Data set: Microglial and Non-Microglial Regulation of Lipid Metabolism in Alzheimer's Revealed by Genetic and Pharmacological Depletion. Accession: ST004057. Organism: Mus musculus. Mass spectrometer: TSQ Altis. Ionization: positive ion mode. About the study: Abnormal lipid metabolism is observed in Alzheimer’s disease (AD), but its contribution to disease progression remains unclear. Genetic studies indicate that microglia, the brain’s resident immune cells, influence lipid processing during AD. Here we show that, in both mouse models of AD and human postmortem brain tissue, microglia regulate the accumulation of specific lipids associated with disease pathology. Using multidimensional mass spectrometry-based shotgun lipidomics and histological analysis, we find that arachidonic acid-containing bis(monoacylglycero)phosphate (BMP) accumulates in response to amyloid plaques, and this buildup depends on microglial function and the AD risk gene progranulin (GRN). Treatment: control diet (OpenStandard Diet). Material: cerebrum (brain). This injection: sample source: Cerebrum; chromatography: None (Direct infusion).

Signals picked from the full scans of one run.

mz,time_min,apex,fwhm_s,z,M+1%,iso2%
173.0,0.14,4.8e5,4,-,-,-
174.0,0.14,3.5e5,4,-,-,-
170.0,0.14,3.5e5,4,-,-,-
435.3,0.14,2.7e5,5,-,-,-
436.1,0.14,2.4e5,5,-,-,-
477.1,0.14,6.8e4,4,-,-,-
478.0,0.14,5.9e4,6,-,-,-
554.3,0.14,5.4e4,4,-,-,-
567.3,0.14,5.2e4,4,-,-,-
405.6,0.14,4.9e4,8,-,-,-
476.3,0.14,4.3e4,5,-,-,-
394.5,0.14,4.2e4,5,-,-,-
486.0,0.14,4.2e4,7,-,-,-
570.1,0.14,3.5e4,5,-,-,-
553.4,0.14,3.2e4,5,-,-,-
180.0,0.14,3.1e4,5,-,-,-
319.1,0.15,1.7e5,4,1,32,-
423.2,0.15,1.4e5,5,1,35,-
439.2,0.15,1.1e5,5,1,26,-
314.0,0.15,5.5e4,4,-,-,-
455.2,0.15,5.1e4,8,1,30,-
560.3,0.15,4.7e4,5,-,-,-
492.1,0.15,4.3e4,5,-,-,-
569.3,0.15,4.2e4,5,-,-,-
487.1,0.15,3.5e4,5,-,-,-
489.5,0.15,1.6e4,8,-,-,-
490.5,0.15,1.5e4,17,-,-,-
381.2,0.17,8.5e5,4,1,20,12
203.0,0.17,1.8e5,4,-,-,-
225.0,0.17,1.1e5,5,-,-,-
452.2,0.17,8.0e4,4,-,-,-
356.8,0.17,5.9e4,6,-,-,-
485.1,0.17,5.2e4,4,-,-,-
204.1,0.17,4.9e4,5,-,-,-
536.2,0.17,4.4e4,5,-,-,-
417.6,0.17,3.4e4,11,-,-,-
592.9,0.17,2.6e4,5,-,-,-
594.0,0.17,2.5e4,11,-,-,-
488.2,0.17,2.2e4,4,-,-,-
259.5,0.17,9.8e3,7,-,-,-
213.0,0.18,2.0e6,4,1,10,-
211.1,0.18,1.5e6,4,-,-,-
367.1,0.18,4.7e5,4,1,15,-
212.0,0.18,4.3e5,5,-,-,-
295.1,0.18,2.0e5,7,1,17,-
417.1,0.18,1.5e5,5,-,-,-
418.2,0.18,9.5e4,4,-,-,-
294.0,0.18,5.1e4,4,-,-,-
457.3,0.18,5.0e4,5,-,-,-
419.2,0.18,4.8e4,8,-,-,-
537.3,0.18,3.2e4,5,-,-,-
292.1,0.18,3.1e4,4,-,-,-
224.1,0.18,2.8e4,5,-,-,-
434.2,0.18,2.3e4,4,-,-,-
519.5,0.18,1.7e4,4,-,-,-
229.1,0.20,9.0e5,6,1,12,-
350.1,0.20,3.4e5,4,-,-,-
228.0,0.20,2.0e5,4,-,-,-
257.0,0.20,1.7e5,6,1,18,-
351.1,0.20,1.5e5,4,1,23,-
297.1,0.20,1.1e5,7,-,-,-
378.3,0.20,9.1e4,4,-,-,-
568.2,0.20,8.2e4,4,-,-,-
468.3,0.20,7.4e4,4,-,-,-
583.5,0.20,6.8e4,4,1,38,-
501.3,0.20,6.3e4,5,-,-,-
565.2,0.20,5.5e4,4,-,-,-
387.4,0.20,4.5e4,5,-,-,-
549.3,0.20,4.1e4,4,-,-,-
590.7,0.20,4.1e4,7,-,-,-
344.0,0.20,4.1e4,8,-,-,-
528.0,0.20,3.8e4,8,-,-,-
527.3,0.20,3.6e4,4,-,-,-
564.1,0.20,3.6e4,5,-,-,-
550.3,0.20,3.3e4,5,-,-,-
531.1,0.20,2.7e4,14,-,-,-
529.2,0.20,2.2e4,5,-,-,-
575.9,0.20,1.4e4,6,-,-,-
407.2,0.21,9.0e5,3,1,42,-
253.1,0.21,8.9e5,4,1,13,21
406.2,0.21,8.6e5,4,-,-,-
405.2,0.21,6.6e5,4,-,-,-
409.2,0.21,4.5e5,3,1,25,-
327.1,0.21,3.6e5,4,-,-,-
205.0,0.21,3.0e5,4,-,-,-
411.1,0.21,1.7e5,4,1,38,-
413.2,0.21,1.6e5,5,-,-,-
416.2,0.21,1.4e5,5,-,-,-
206.0,0.21,9.2e4,4,-,-,-
573.2,0.21,9.1e4,4,1,42,-
449.3,0.21,8.4e4,4,-,-,-
574.3,0.21,7.8e4,7,-,-,-
414.1,0.21,7.5e4,4,-,-,-
280.1,0.21,7.2e4,5,-,-,-
450.2,0.21,6.8e4,4,-,-,-
252.1,0.21,6.3e4,5,-,-,-
481.0,0.21,5.4e4,7,-,-,-
525.5,0.21,4.8e4,5,-,-,-
502.2,0.21,3.8e4,5,-,-,-
326.2,0.21,3.6e4,5,-,-,-
381.6,0.21,2.5e4,10,-,-,-
402.7,0.21,2.3e4,13,-,-,-
378.0,0.21,2.2e4,10,-,-,-
483.7,0.21,1.4e4,9,-,-,-
157.0,0.23,8.0e5,4,-,-,-
158.1,0.23,6.8e5,5,1,12,5
338.1,0.23,5.9e5,4,-,-,-
339.1,0.23,2.5e5,4,-,-,-
173.0,0.23,2.5e5,8,-,-,-
235.1,0.23,2.5e5,4,1,17,-
234.0,0.23,1.8e5,4,-,-,-
399.2,0.23,1.3e5,5,-,-,-
319.1,0.23,1.0e5,4,-,-,-
329.1,0.23,8.8e4,10,-,-,-
513.3,0.23,8.8e4,5,1,53,-
161.0,0.23,8.6e4,5,1,17,-
165.0,0.23,8.5e4,5,-,-,-
513.8,0.23,5.6e4,7,-,-,-
427.1,0.23,4.3e4,14,-,-,-
517.3,0.23,3.9e4,5,-,-,-
518.2,0.23,3.6e4,6,-,-,-
480.3,0.23,3.4e4,5,-,-,-
428.4,0.23,3.2e4,9,-,-,-
519.1,0.23,3.1e4,9,-,-,-
491.4,0.23,3.1e4,11,-,-,-
342.0,0.23,1.8e4,11,-,-,-
536.7,0.23,1.7e4,10,-,-,-
190.3,0.23,1.7e4,5,-,-,-
536.0,0.23,1.5e4,8,-,-,-
493.8,0.23,1.4e4,6,-,-,-
570.7,0.23,9.3e3,5,-,-,-
239.0,0.24,6.7e5,4,1,8,25
311.1,0.24,6.3e5,4,1,14,21
366.1,0.24,5.5e5,4,-,-,-
309.1,0.24,5.3e5,4,1,34,-
353.1,0.24,1.4e5,4,-,-,-
251.1,0.24,1.2e5,6,-,-,-
215.1,0.24,9.2e4,5,-,-,-
244.1,0.24,8.7e4,4,-,-,-
482.2,0.24,6.9e4,5,-,-,-
359.2,0.24,6.2e4,5,-,-,-
483.1,0.24,5.9e4,4,-,-,-
470.1,0.24,5.8e4,6,-,-,-
538.4,0.24,5.6e4,5,-,-,-
435.2,0.24,5.4e4,10,-,-,-
471.2,0.24,4.7e4,4,-,-,-
458.3,0.24,4.3e4,5,-,-,-
479.2,0.24,4.3e4,12,-,-,-
386.7,0.24,4.2e4,5,-,-,-
539.2,0.24,4.2e4,9,-,-,-
170.0,0.24,3.5e4,7,-,-,-
540.1,0.24,3.4e4,5,-,-,-
168.0,0.24,2.8e4,4,-,-,-
487.2,0.24,1.9e4,5,-,-,-
594.5,0.24,1.9e4,7,-,-,-
581.4,0.24,1.7e4,7,-,-,-
285.1,0.26,4.8e5,5,1,11,12
263.1,0.26,4.7e5,4,1,12,-
441.2,0.26,2.7e5,5,1,42,-
265.0,0.26,2.3e5,4,1,30,-
237.1,0.26,2.0e5,5,-,-,-
333.1,0.26,1.2e5,9,1,29,-
331.1,0.26,1.1e5,14,-,-,-
262.1,0.26,1.0e5,6,-,-,-
445.2,0.26,8.2e4,4,1,47,-
444.2,0.26,7.4e4,4,-,-,-
330.1,0.26,5.9e4,5,-,-,-
569.2,0.26,4.3e4,4,-,-,-
447.0,0.26,3.4e4,12,-,-,-
558.4,0.26,3.3e4,5,-,-,-
493.3,0.26,3.2e4,8,-,-,-
505.1,0.26,3.2e4,5,-,-,-
435.5,0.26,3.1e4,10,-,-,-
478.2,0.26,3.0e4,7,-,-,-
374.2,0.26,2.6e4,13,-,-,-
490.1,0.26,2.5e4,5,-,-,-
361.3,0.26,2.3e4,14,-,-,-
385.9,0.26,2.1e4,5,-,-,-
292.1,0.26,1.9e4,4,-,-,-
471.8,0.26,1.2e4,6,-,-,-
213.1,0.27,8.0e5,5,-,-,-
455.3,0.27,1.4e5,5,1,15,22
343.1,0.27,1.3e5,8,-,-,-
376.3,0.27,1.2e5,9,-,-,-
454.2,0.27,1.0e5,5,-,-,-
528.2,0.27,8.0e4,6,1,39,-
497.2,0.27,5.4e4,7,1,31,-
212.0,0.27,5.3e4,4,-,-,-
345.1,0.27,4.9e4,9,1,32,-
456.2,0.27,4.3e4,5,-,-,-
576.3,0.27,4.2e4,4,-,-,-
530.3,0.27,3.4e4,14,1,55,-
218.0,0.27,3.4e4,9,-,-,-
495.3,0.27,3.3e4,18,-,-,-
451.2,0.27,3.2e4,17,-,-,-
473.2,0.27,3.0e4,5,-,-,-
222.1,0.27,2.8e4,7,-,-,-
475.9,0.27,2.8e4,5,-,-,-
475.2,0.27,2.5e4,8,-,-,-
472.5,0.27,2.4e4,5,-,-,-
564.4,0.27,2.3e4,5,-,-,-
567.2,0.27,2.1e4,5,-,-,-
485.4,0.27,1.6e4,6,-,-,-
346.4,0.27,1.3e4,11,-,-,-
431.8,0.27,1.3e4,6,-,-,-
189.9,0.27,8.4e3,13,-,-,-
323.1,0.29,2.4e5,4,-,-,-
197.0,0.29,2.2e5,5,1,15,-
351.1,0.29,1.6e5,4,-,-,-
209.0,0.29,1.5e5,5,-,-,-
247.0,0.29,1.5e5,6,1,24,-
193.0,0.29,1.4e5,4,-,-,-
525.2,0.29,1.3e5,4,1,54,-
175.0,0.29,1.2e5,5,1,13,-
510.2,0.29,1.2e5,7,-,-,-
207.0,0.29,1.1e5,9,-,-,-
375.2,0.29,9.7e4,6,-,-,-
322.1,0.29,9.4e4,4,-,-,-
556.6,0.29,5.6e4,6,-,-,-
415.0,0.29,4.7e4,5,-,-,-
438.4,0.29,4.2e4,6,-,-,-
194.0,0.29,4.0e4,5,-,-,-
166.0,0.29,3.2e4,12,-,-,-
388.4,0.29,3.2e4,11,-,-,-
580.0,0.29,2.7e4,5,-,-,-
216.0,0.29,2.5e4,7,-,-,-
436.8,0.29,1.9e4,6,-,-,-
494.3,0.29,1.8e4,5,-,-,-
587.5,0.29,1.6e4,15,-,-,-
433.7,0.29,1.2e4,5,-,-,-
307.1,0.30,8.9e5,4,1,12,-
309.1,0.30,5.2e5,4,-,-,-
233.0,0.30,4.3e5,7,-,-,-
174.1,0.30,2.2e5,9,-,-,-
177.0,0.30,2.1e5,5,1,20,-
151.0,0.30,1.6e5,4,1,7,-
506.3,0.30,1.3e5,4,-,-,-
232.1,0.30,1.1e5,4,-,-,-
507.3,0.30,8.2e4,8,1,43,-
380.2,0.30,6.7e4,12,-,-,-
315.1,0.30,6.1e4,5,-,-,-
417.0,0.30,5.8e4,5,-,-,-
465.2,0.30,5.3e4,5,-,-,-
543.2,0.30,5.1e4,4,-,-,-
392.1,0.30,5.1e4,6,-,-,-
203.0,0.30,4.5e4,6,-,-,-
427.8,0.30,4.2e4,8,-,-,-
231.2,0.30,4.1e4,3,-,-,-
489.0,0.30,2.8e4,4,-,-,-
464.3,0.30,2.6e4,7,-,-,-
398.1,0.30,2.5e4,4,-,-,-
151.9,0.30,2.2e4,6,-,-,-
559.3,0.30,2.1e4,6,-,-,-
440.2,0.30,1.9e4,9,-,-,-
202.0,0.30,1.8e4,4,-,-,-
238.3,0.30,8.4e3,8,-,-,-
491.9,0.30,7.2e3,6,-,-,-
179.0,0.32,3.3e5,4,1,18,-
273.1,0.32,3.1e5,4,-,-,-
407.1,0.32,1.4e5,5,-,-,-
274.2,0.32,1.2e5,4,-,-,-
153.0,0.32,1.2e5,5,1,12,-
275.0,0.32,1.1e5,7,1,17,-
416.2,0.32,1.1e5,8,-,-,-
408.1,0.32,1.0e5,5,-,-,-
409.2,0.32,8.0e4,4,1,43,-
450.2,0.32,7.4e4,4,-,-,-
449.2,0.32,6.7e4,5,-,-,-
544.3,0.32,6.4e4,11,-,-,-
448.1,0.32,6.1e4,8,-,-,-
419.2,0.32,5.3e4,5,-,-,-
542.2,0.32,5.2e4,4,-,-,-
354.1,0.32,4.6e4,5,-,-,-
582.4,0.32,4.0e4,6,-,-,-
443.3,0.32,3.6e4,5,-,-,-
318.1,0.32,3.5e4,5,-,-,-
418.2,0.32,3.4e4,7,-,-,-
314.2,0.32,3.4e4,5,-,-,-
296.1,0.32,3.3e4,6,-,-,-
589.3,0.32,3.3e4,7,-,-,-
512.3,0.32,3.3e4,7,-,-,-
431.1,0.32,2.9e4,11,-,-,-
298.1,0.32,2.8e4,5,-,-,-
516.3,0.32,2.6e4,9,-,-,-
396.6,0.32,2.5e4,8,-,-,-
585.2,0.32,2.3e4,5,-,-,-
156.0,0.32,2.3e4,9,-,-,-
278.1,0.32,2.2e4,7,-,-,-
595.8,0.32,1.8e4,9,1,55,-
270.2,0.32,1.7e4,15,-,-,-
554.8,0.32,1.5e4,6,-,-,-
385.1,0.33,3.7e5,4,1,41,28
384.2,0.33,1.6e5,5,-,-,-
271.0,0.33,1.3e5,4,1,25,-
293.1,0.33,1.1e5,9,1,23,-
291.1,0.33,8.5e4,4,-,-,-
509.2,0.33,7.3e4,5,-,-,-
461.3,0.33,5.8e4,5,-,-,-
389.1,0.33,5.7e4,14,-,-,-
290.1,0.33,5.1e4,4,-,-,-
599.4,0.33,4.8e4,4,-,-,-
466.1,0.33,4.6e4,5,-,-,-
505.7,0.33,4.5e4,4,-,-,-
535.5,0.33,4.4e4,5,-,-,-
511.3,0.33,4.1e4,7,-,-,-
590.4,0.33,4.1e4,8,-,-,-
436.3,0.33,4.1e4,9,-,-,-
598.3,0.33,4.0e4,5,-,-,-
592.4,0.33,4.0e4,10,-,-,-
504.2,0.33,3.6e4,7,-,-,-
566.2,0.33,2.5e4,6,-,-,-
390.8,0.33,2.3e4,5,-,-,-
362.4,0.33,2.2e4,5,-,-,-
584.1,0.33,2.2e4,5,-,-,-
150.1,0.33,1.8e4,5,-,-,-
459.4,0.33,1.6e4,6,-,-,-
537.9,0.33,1.3e4,5,-,-,-
305.1,0.35,9.5e5,4,1,7,-
279.1,0.35,4.6e5,5,-,-,-
347.1,0.35,2.5e5,4,-,-,-
350.1,0.35,2.4e5,4,-,-,-
348.2,0.35,2.1e5,4,-,-,-
191.0,0.35,1.8e5,4,-,-,-
243.0,0.35,1.6e5,11,-,-,-
302.1,0.35,1.5e5,5,-,-,-
399.7,0.35,1.1e5,12,-,-,-
415.8,0.35,8.3e4,8,-,-,-
201.0,0.35,7.9e4,8,-,-,-
304.2,0.35,7.3e4,4,-,-,-
404.2,0.35,7.1e4,4,-,-,-
405.1,0.35,6.6e4,7,-,-,-
532.3,0.35,4.6e4,7,-,-,-
248.0,0.35,4.4e4,4,-,-,-
449.6,0.35,3.7e4,6,-,-,-
481.5,0.35,2.5e4,8,-,-,-
556.0,0.35,2.3e4,11,-,-,-
521.9,0.35,2.3e4,5,-,-,-
288.1,0.35,2.2e4,10,-,-,-
497.8,0.35,1.8e4,13,-,-,-
484.2,0.35,1.4e4,9,-,-,-
245.0,0.36,5.7e5,14,-,-,-
169.0,0.36,4.3e5,4,-,-,-
195.1,0.36,2.7e5,4,1,14,-
281.1,0.36,1.6e5,4,-,-,-
437.1,0.36,9.9e4,6,-,-,-
503.1,0.36,6.3e4,9,-,-,-
284.1,0.36,6.0e4,4,-,-,-
522.2,0.36,5.3e4,6,-,-,-
520.5,0.36,4.2e4,5,-,-,-
373.1,0.36,3.8e4,12,-,-,-
433.1,0.36,3.2e4,9,-,-,-
573.6,0.36,2.9e4,7,-,-,-
472.3,0.36,2.1e4,11,-,-,-
360.3,0.36,1.9e4,9,-,-,-
549.0,0.36,1.6e4,11,-,-,-
204.0,0.36,1.2e4,5,-,-,-
181.0,0.38,1.8e5,4,-,-,-
421.2,0.38,1.2e5,4,1,34,-
524.3,0.38,6.4e4,4,-,-,-
562.3,0.38,4.0e4,9,-,-,-
533.2,0.38,3.7e4,8,-,-,-
561.3,0.38,3.5e4,7,-,-,-
373.5,0.38,3.1e4,6,-,-,-
534.3,0.38,2.9e4,5,-,-,-
535.1,0.38,2.9e4,5,-,-,-
553.4,0.38,2.6e4,11,-,-,-
238.0,0.38,2.4e4,14,-,-,-
473.3,0.38,2.4e4,5,-,-,-
500.3,0.38,2.2e4,4,-,-,-
395.6,0.38,1.4e4,3,-,-,-
265.1,0.39,2.1e5,4,1,26,-
477.0,0.39,4.6e4,4,-,-,-
410.7,0.39,4.2e4,11,-,-,-
422.6,0.39,3.6e4,9,-,-,-
476.3,0.39,3.0e4,10,-,-,-
475.4,0.39,2.8e4,4,-,-,-
559.3,0.39,2.6e4,4,-,-,-
537.2,0.39,2.6e4,9,-,-,-
577.5,0.39,2.0e4,5,-,-,-
439.8,0.39,1.5e4,8,-,-,-
355.9,0.39,1.4e4,4,-,-,-
563.4,0.41,9.5e4,5,1,48,-
246.0,0.41,6.8e4,12,-,-,-
186.1,0.41,6.3e4,5,-,-,-
312.1,0.41,5.0e4,5,-,-,-
562.6,0.41,4.1e4,8,-,-,-
505.1,0.41,3.3e4,6,-,-,-
528.4,0.41,2.9e4,6,-,-,-
428.4,0.41,2.7e4,4,-,-,-
549.8,0.41,2.4e4,5,-,-,-
371.9,0.41,1.9e4,5,-,-,-
584.5,0.41,1.6e4,5,-,-,-
567.2,0.41,1.1e4,6,-,-,-
199.0,0.42,5.4e5,4,1,10,-
391.2,0.42,1.2e5,7,1,42,-
357.2,0.42,8.5e4,5,-,-,-
390.3,0.42,4.2e4,4,-,-,-
535.5,0.42,4.0e4,3,-,-,-
256.1,0.42,3.3e4,4,-,-,-
587.3,0.42,3.2e4,5,-,-,-
